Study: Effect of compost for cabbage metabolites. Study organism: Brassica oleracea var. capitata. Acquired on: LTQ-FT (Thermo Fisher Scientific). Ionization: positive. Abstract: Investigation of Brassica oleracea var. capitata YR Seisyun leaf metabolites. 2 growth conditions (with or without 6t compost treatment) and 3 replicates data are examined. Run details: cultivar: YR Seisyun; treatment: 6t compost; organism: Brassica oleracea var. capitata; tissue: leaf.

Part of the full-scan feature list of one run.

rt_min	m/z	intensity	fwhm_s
50.02	785.461	1.9e4	38
50.02	235.165	1.8e4	7
50.02	235.185	1.3e4	80
50.02	1220.784	1.3e4	62
50.02	189.020	7.6e3	45
50.02	1083.617	7.5e3	22
50.05	1066.641	1.8e4	36
50.05	1123.795	7.5e3	16
50.08	469.353	2.2e4	11
50.11	493.117	3.5e4	201
50.11	309.997	2.6e4	9
50.11	556.174	9.4e3	21
50.11	780.484	9.0e3	14
50.14	782.573	1.4e4	16
50.14	537.149	9.9e3	30
50.17	188.017	2.3e4	56
50.17	379.044	1.1e4	5
50.20	380.022	2.6e4	684
50.20	304.646	9.2e3	29
50.20	1125.760	8.7e3	49
50.20	726.497	7.8e3	12
50.22	986.605	2.4e4	14
50.22	304.643	1.2e4	12
50.22	1085.694	1.1e4	32
50.22	699.460	8.7e3	11
50.22	1124.796	8.3e3	21
50.26	609.270	2.4e4	13
50.28	1124.721	4.5e4	35
50.28	308.000	3.5e4	16
50.28	1065.639	1.8e4	45
50.28	430.371	1.1e4	25
50.31	188.019	3.3e4	20
50.31	266.232	1.4e4	62
50.31	609.238	1.1e4	27
50.34	1127.693	1.2e4	13
50.38	794.505	2.5e4	9
50.38	235.165	2.3e4	36
50.38	363.174	1.1e4	27
50.38	780.486	9.0e3	11
50.41	782.560	3.1e4	29
